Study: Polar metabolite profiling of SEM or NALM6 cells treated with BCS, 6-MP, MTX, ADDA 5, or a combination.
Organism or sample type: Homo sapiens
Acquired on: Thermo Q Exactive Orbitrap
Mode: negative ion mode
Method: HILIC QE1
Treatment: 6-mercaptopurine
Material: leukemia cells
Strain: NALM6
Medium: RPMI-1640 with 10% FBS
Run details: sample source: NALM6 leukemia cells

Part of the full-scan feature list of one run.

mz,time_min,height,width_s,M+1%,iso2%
176.984,4.21,3.0e6,13,-,-
212.018,4.21,2.7e6,6,-,-
353.975,4.21,2.7e6,22,-,-
189.979,4.21,2.6e6,6,-,-
220.974,4.21,2.5e6,6,-,-
192.979,4.21,2.3e6,6,-,-
98.991,4.21,2.2e6,6,-,-
242.005,4.21,1.7e6,6,-,-
286.972,4.21,1.5e6,6,-,-
126.968,4.21,1.1e6,6,-,-
306.843,4.21,9.2e5,6,-,-
98.743,4.23,5.4e6,10,-,-
185.969,4.23,5.0e6,16,-,-
306.967,4.23,4.7e6,20,-,-
258.095,4.23,3.7e6,6,-,-
257.874,4.23,3.3e6,7,-,-
94.996,4.23,2.1e6,6,-,-
395.180,4.23,2.0e6,8,-,-
178.987,4.23,1.9e6,13,-,-
84.975,4.23,1.8e6,16,-,-
198.986,4.23,1.7e6,6,-,-
258.996,4.23,1.6e6,6,-,-
111.990,4.23,1.4e6,6,-,-
395.030,4.23,9.9e5,6,-,-
641.945,4.25,4.8e6,3,-,-
625.950,4.25,4.7e6,4,33,-
394.750,4.25,1.4e6,5,-,-
321.985,4.26,5.6e6,3,-,-
394.916,4.26,1.9e6,7,-,-
261.990,4.26,1.8e6,8,-,-
416.947,4.26,1.6e6,7,-,-
262.978,4.26,1.3e6,6,-,-
138.002,4.31,4.7e6,22,-,-
382.965,4.31,4.6e6,13,-,-
214.995,4.31,2.6e6,13,-,-
259.963,4.31,2.4e6,8,-,-
229.016,4.31,2.4e6,6,-,-
228.008,4.31,2.3e6,27,-,-
274.001,4.31,1.4e6,6,-,-
288.975,4.31,1.1e6,8,-,-
214.987,4.34,5.4e6,14,-,-
87.997,4.34,5.1e6,10,-,-
198.002,4.34,4.6e6,13,-,-
233.977,4.34,4.1e6,6,-,-
87.995,4.34,3.5e6,10,-,-
120.999,4.34,3.1e6,13,-,-
410.961,4.34,2.1e6,11,-,-
426.956,4.34,2.0e6,11,-,-
88.105,4.34,1.9e6,10,-,-
413.083,4.34,1.2e6,8,-,-
91.727,4.37,2.5e6,17,-,-
275.014,4.37,1.7e6,15,-,-
129.019,4.39,3.0e6,25,-,-
105.021,4.39,1.9e6,6,-,-
395.174,4.41,1.6e6,11,-,-
394.923,4.42,3.1e6,8,-,-
241.974,4.42,2.3e6,10,-,-
307.010,4.42,1.8e6,5,-,-
302.015,4.42,1.6e6,5,-,-
237.977,4.42,1.3e6,6,-,-
345.002,4.42,1.1e6,6,-,-
226.010,4.44,3.4e6,6,-,-
261.660,4.44,1.8e6,8,-,-
225.997,4.45,5.3e6,5,-,-
259.971,4.45,4.9e6,11,-,-
174.002,4.45,4.8e6,19,-,-
201.021,4.45,4.0e6,19,-,-
235.978,4.45,3.7e6,20,-,-
128.035,4.45,3.1e6,11,-,-
123.986,4.45,2.9e6,10,-,-
259.966,4.45,2.7e6,3,-,-
394.916,4.45,2.4e6,13,-,-
130.087,4.45,2.1e6,8,-,-
586.993,4.45,7.1e5,8,-,-
395.023,4.47,1.5e6,6,-,-
258.020,4.47,1.9e6,7,-,-
274.001,4.47,1.1e6,10,-,-
260.969,4.50,5.3e6,15,-,-
229.959,4.50,5.3e6,15,-,-
189.979,4.50,3.6e6,10,-,-
229.016,4.50,3.4e6,3,-,-
220.974,4.50,3.0e6,25,-,-
98.991,4.50,2.4e6,14,-,-
263.972,4.50,2.3e6,5,-,-
257.940,4.50,2.1e6,6,-,-
230.995,4.50,2.0e6,7,-,-
169.986,4.50,1.7e6,8,-,-
233.987,4.50,1.7e6,6,-,-
289.983,4.50,1.5e6,10,-,-
305.979,4.50,1.4e6,11,-,-
123.009,4.50,1.2e6,6,-,-
234.970,4.53,5.4e6,15,-,-
164.989,4.53,3.8e6,19,-,-
176.984,4.53,2.6e6,17,-,-
322.989,4.54,4.7e5,6,-,-
306.843,4.54,4.5e5,6,-,-
92.998,4.55,1.7e6,14,-,-
625.949,4.57,5.6e6,5,48,-
641.945,4.57,2.4e6,6,-,-
307.004,4.58,6.2e6,14,-,-
277.996,4.58,6.0e6,8,-,-
321.985,4.58,5.7e6,3,-,-
278.984,4.58,5.3e6,5,-,-
154.003,4.58,4.1e6,6,-,-
138.991,4.58,3.3e6,6,-,-
153.988,4.58,3.2e6,5,-,-
812.921,4.58,3.2e6,13,-,-
184.023,4.58,3.0e6,13,-,-
88.105,4.58,3.0e6,6,-,-
243.990,4.58,2.2e6,6,-,-
286.972,4.58,1.9e6,8,-,-
258.008,4.61,3.4e6,10,-,-
257.952,4.61,3.0e6,6,-,-
258.998,4.61,2.9e6,14,22,-
394.909,4.61,2.0e6,5,-,-
259.963,4.61,1.9e6,5,-,-
275.014,4.61,1.6e6,5,-,-
202.009,4.61,1.4e6,8,-,-
111.986,4.61,1.3e6,10,-,-
258.092,4.63,3.7e6,8,-,-
261.669,4.65,2.1e6,13,-,-
261.661,4.65,1.7e6,14,-,-
98.743,4.66,5.8e6,6,-,-
185.969,4.66,5.3e6,19,-,-
225.997,4.66,4.8e6,8,-,-
197.481,4.66,4.7e6,6,-,-
154.963,4.66,4.4e6,13,-,-
257.868,4.66,4.1e6,5,-,-
200.013,4.66,3.8e6,19,-,-
154.996,4.66,3.7e6,17,-,-
168.046,4.66,3.1e6,8,-,-
394.750,4.66,2.7e6,4,-,-
243.985,4.66,2.7e6,9,-,-
189.979,4.66,2.3e6,6,-,-
395.174,4.66,2.2e6,4,-,-
244.008,4.66,1.8e6,10,-,-
302.015,4.66,1.6e6,7,-,-
364.992,4.66,1.1e6,4,-,-
274.001,4.66,1.1e6,8,-,-
398.956,4.68,4.6e6,13,-,-
153.992,4.68,5.4e6,11,-,-
139.985,4.68,5.2e6,19,-,-
177.979,4.68,4.6e6,19,-,-
258.095,4.68,4.0e6,6,-,-
197.977,4.68,3.9e6,6,-,-
257.873,4.68,3.9e6,5,-,-
138.992,4.68,3.6e6,6,-,-
126.986,4.68,3.2e6,19,-,-
258.012,4.68,2.8e6,6,-,-
140.990,4.68,2.5e6,8,-,-
394.924,4.68,2.4e6,6,-,-
394.758,4.68,2.2e6,8,-,-
214.995,4.68,2.0e6,19,-,-
192.979,4.68,2.0e6,6,-,-
395.180,4.68,1.8e6,10,-,-
88.107,4.68,1.7e6,5,-,-
241.974,4.68,1.7e6,5,-,-
84.975,4.68,1.6e6,8,-,-
139.981,4.68,1.4e6,6,-,-
221.982,4.68,1.4e6,6,-,-
230.995,4.68,1.2e6,5,-,-
257.955,4.71,4.4e6,8,-,-
307.000,4.71,4.4e6,13,-,-
256.975,4.71,3.5e6,28,-,-
259.963,4.71,1.7e6,6,-,-
305.979,4.71,9.8e5,8,-,-
286.973,4.71,7.7e5,7,-,-
436.046,4.73,5.6e6,3,-,-
333.043,4.73,4.0e6,3,-,-
395.023,4.73,1.1e6,11,-,-
364.062,4.74,1.8e6,5,-,-
410.960,4.76,1.8e6,6,-,-
812.921,4.79,3.4e6,6,-,-
243.985,4.79,1.8e6,5,-,-
426.938,4.79,1.2e6,8,-,-
309.993,4.79,7.1e5,8,-,-
275.014,4.81,5.0e6,6,-,-
362.994,4.81,3.2e6,5,-,-
413.084,4.81,2.4e6,10,-,-
269.039,4.81,2.4e6,5,-,-
364.991,4.81,2.2e6,5,-,-
382.966,4.81,2.0e6,6,-,-
290.991,4.81,1.8e6,5,-,-
350.009,4.81,1.4e6,5,-,-
594.979,4.81,1.2e6,5,-,-
426.956,4.81,1.1e6,6,-,-
167.005,4.82,6.1e6,11,-,-
258.004,4.82,2.5e6,2,-,-
586.993,4.82,2.2e6,5,-,-
416.947,4.82,1.9e6,5,-,-
367.007,4.82,1.8e6,5,-,-
380.987,4.82,1.6e6,4,-,-
339.084,4.82,5.2e5,7,-,-
128.035,4.84,5.1e6,14,-,-
233.030,4.84,2.7e6,5,-,-
111.009,4.84,1.5e6,10,-,-
85.004,4.87,1.1e6,27,-,-
74.025,4.87,4.8e5,22,-,-
232.974,4.90,4.7e6,6,-,-
233.982,4.90,3.2e6,6,-,-
245.982,4.90,2.5e6,6,-,-
261.981,4.90,2.4e6,10,-,-
227.005,4.90,1.9e6,11,-,-
395.000,4.90,9.2e5,9,-,-
261.062,4.90,6.4e5,18,-,-
443.096,4.90,4.6e5,8,-,-
303.975,4.92,5.8e6,6,-,-
137.105,4.92,4.6e6,16,-,-
625.950,4.92,4.0e6,4,25,9
135.030,4.92,3.2e6,29,-,-
641.945,4.92,2.5e6,3,19,-
277.944,4.92,2.1e6,5,-,-
94.981,4.92,2.1e6,10,-,-
123.015,4.92,2.0e6,8,-,-
410.960,4.92,1.7e6,8,-,-
261.967,4.92,1.5e6,8,-,-
99.009,4.92,1.2e6,13,-,-
135.986,4.92,8.9e5,6,-,-
212.984,4.92,8.6e5,5,-,-
183.000,4.92,7.8e5,8,-,-
161.036,4.92,7.8e5,10,-,-
139.023,4.92,7.4e5,8,-,-
813.924,4.92,7.3e5,21,-,-
165.997,4.92,7.1e5,8,-,-
460.961,4.92,6.9e5,11,-,-
112.987,4.92,6.8e5,8,-,-
215.995,4.92,6.8e5,6,-,-
135.056,4.92,6.5e5,13,-,-
154.985,4.92,5.7e5,5,-,-
155.976,4.92,5.5e5,5,-,-
212.075,4.92,5.1e5,43,-,-
173.026,4.92,4.8e5,8,-,-
82.996,4.92,4.7e5,8,-,-
121.030,4.92,4.4e5,6,-,-
113.025,4.92,4.3e5,8,-,-
86.025,4.92,4.1e5,19,-,-
199.073,4.92,4.0e5,6,-,-
151.994,4.92,3.9e5,10,-,-
83.014,4.92,3.9e5,8,-,-
125.024,4.92,3.8e5,11,-,-
368.966,4.92,3.7e5,5,-,-
236.969,4.92,3.6e5,4,-,-
308.982,4.94,6.3e6,10,-,-
276.988,4.94,4.4e6,11,-,-
394.931,4.94,9.9e5,17,-,-
394.924,4.94,4.2e5,10,-,-
347.043,4.95,1.9e6,10,10,-
261.975,4.95,6.6e5,5,-,-
346.047,4.95,6.5e5,11,-,-
114.020,4.95,5.9e5,13,-,-
201.041,4.95,3.8e5,8,-,-
185.987,4.98,9.7e5,13,-,-
167.994,4.98,7.0e5,8,-,-
198.005,4.98,6.0e5,10,-,-
201.982,4.98,6.0e5,11,-,-
217.020,4.98,5.4e5,8,-,-
217.977,4.98,3.8e5,6,-,-
233.031,5.00,5.4e6,10,-,-
272.003,5.00,3.8e6,12,-,-
249.062,5.00,2.7e6,10,10,-
154.058,5.00,1.9e6,18,-,-
229.083,5.00,1.0e6,10,-,-
200.998,5.00,8.2e5,42,-,-
322.981,5.00,7.4e5,11,-,-
216.015,5.00,7.3e5,18,-,-
283.265,5.00,6.8e5,28,-,-
593.981,5.00,5.7e5,6,-,-
163.025,5.00,4.7e5,21,-,-
417.951,5.00,4.1e5,12,-,-
247.968,5.00,3.7e5,9,-,-
111.020,5.00,3.7e5,14,-,-
367.974,5.00,3.6e5,13,-,-
231.990,5.08,1.1e6,11,-,-
130.087,5.11,3.5e6,10,-,-
586.993,5.11,3.1e6,18,24,12
260.981,5.11,1.4e6,6,-,-
233.982,5.11,1.1e6,11,-,-
139.989,5.11,1.1e6,11,-,-
200.018,5.11,1.0e6,10,-,-
107.991,5.11,9.0e5,14,-,-
168.013,5.11,8.7e5,34,-,-
242.176,5.11,7.4e5,6,-,-
321.001,5.11,7.4e5,5,12,-
217.987,5.11,7.0e5,11,-,-
199.010,5.11,6.9e5,16,-,-
124.994,5.11,6.6e5,6,-,-
163.077,5.11,6.5e5,10,-,-
182.995,5.11,5.9e5,16,-,-
243.990,5.11,5.3e5,4,-,-
153.031,5.11,5.3e5,43,-,-
83.014,5.11,5.2e5,8,-,-
87.885,5.11,5.0e5,11,-,-
213.992,5.11,4.9e5,16,-,-
125.047,5.11,4.5e5,10,-,-
189.992,5.11,4.4e5,6,-,-
171.988,5.11,4.4e5,13,-,-
393.982,5.11,4.2e5,5,-,-
196.040,5.11,4.1e5,10,-,-
211.018,5.11,4.0e5,22,-,-
108.022,5.11,3.9e5,6,-,-
182.046,5.11,3.9e5,11,-,-
366.971,5.13,1.7e6,22,-,-
232.974,5.13,1.6e6,11,-,-
258.000,5.13,3.8e5,8,-,-
110.991,5.14,6.2e6,16,7,-
128.035,5.14,6.0e6,38,-,-
276.988,5.14,5.4e6,5,9,-
381.982,5.14,5.2e6,8,20,-
260.993,5.14,4.0e6,13,-,-
155.993,5.14,3.9e6,14,6,-
136.041,5.14,3.6e6,18,-,-
426.938,5.14,3.4e6,5,14,13
123.999,5.14,3.2e6,16,-,-
106.996,5.14,3.2e6,14,-,-
101.024,5.14,3.0e6,11,-,-
350.009,5.14,2.7e6,6,-,-
351.012,5.14,2.5e6,8,-,-
416.947,5.14,2.5e6,6,-,-
249.062,5.14,2.4e6,6,-,-
214.072,5.14,2.3e6,11,-,-
170.010,5.14,2.2e6,16,-,-
380.987,5.14,2.1e6,4,-,-
152.035,5.14,1.8e6,18,-,-
99.009,5.14,1.7e6,5,-,-
316.040,5.14,1.7e6,3,-,-
379.979,5.14,1.6e6,4,-,-
760.965,5.14,1.6e6,19,-,-
229.977,5.14,1.5e6,4,-,-
255.233,5.14,1.4e6,18,-,-
196.979,5.14,1.3e6,8,-,-
306.020,5.14,1.2e6,5,-,-
122.025,5.14,1.2e6,10,-,-
123.009,5.14,1.2e6,46,-,-
305.052,5.14,1.2e6,4,-,-
83.025,5.14,1.2e6,22,-,-
203.083,5.14,1.1e6,13,-,-
261.967,5.14,1.0e6,5,-,-
289.038,5.14,1.0e6,4,-,-
98.743,5.14,1.0e6,14,-,-
351.979,5.14,1.0e6,5,-,-
201.088,5.14,9.9e5,11,-,-
166.015,5.14,9.2e5,29,-,-
192.030,5.14,8.6e5,16,-,-
140.035,5.14,8.1e5,18,-,-
106.041,5.14,8.0e5,6,-,-
378.971,5.14,8.0e5,3,-,-
148.044,5.14,8.0e5,21,-,-
120.999,5.14,7.4e5,16,-,-
294.994,5.14,7.4e5,5,-,-
192.023,5.14,7.4e5,10,-,-
135.986,5.14,7.3e5,6,-,-
449.075,5.14,7.2e5,11,32,-
144.030,5.14,6.9e5,13,-,-
171.030,5.14,6.9e5,10,-,-
214.120,5.14,6.9e5,11,-,-
183.013,5.14,6.4e5,34,-,-
151.981,5.14,6.3e5,16,-,-
293.176,5.14,6.3e5,12,34,-
108.046,5.14,6.2e5,16,-,-
277.961,5.14,6.2e5,5,-,-
170.995,5.14,6.2e5,14,-,-
233.972,5.14,5.8e5,5,-,-
216.979,5.14,5.4e5,11,-,-
151.051,5.14,5.3e5,18,-,-
321.986,5.14,5.3e5,5,-,-
198.014,5.14,5.0e5,16,-,-
291.009,5.14,4.7e5,6,8,-
165.041,5.14,4.2e5,27,-,-
178.992,5.14,4.2e5,8,-,-
131.035,5.14,4.1e5,10,-,-
113.025,5.14,4.1e5,18,-,-
125.024,5.14,4.1e5,18,-,-
745.983,5.14,4.0e5,14,-,-
278.013,5.14,3.8e5,4,-,-
71.014,5.14,3.8e5,19,-,-
98.025,5.16,7.0e5,21,-,-
134.047,5.16,6.4e5,10,-,-
121.030,5.16,4.0e5,13,-,-
272.003,5.22,3.9e6,10,-,-
277.009,5.22,1.7e6,7,-,-
112.954,5.22,1.2e6,11,-,-
277.944,5.22,7.6e5,6,-,-
172.958,5.22,7.1e5,6,-,-
230.067,5.22,5.4e5,10,-,-
343.967,5.22,5.3e5,6,-,-
366.987,5.22,5.3e5,10,-,-
214.010,5.22,4.8e5,18,-,-
383.047,5.22,4.6e5,5,-,-
155.000,5.24,5.1e6,14,-,-
217.021,5.24,2.1e6,11,-,-
167.994,5.24,1.4e6,14,-,-
261.967,5.24,9.7e5,4,-,-
187.022,5.24,9.1e5,8,-,-
233.972,5.24,4.9e5,5,-,-
246.024,5.27,9.2e5,6,-,-
474.959,5.27,8.6e5,9,16,-
373.022,5.27,6.6e5,6,-,-
307.001,5.27,4.3e5,5,-,-
272.003,5.30,3.4e6,6,19,-
759.970,5.30,2.7e6,18,-,-
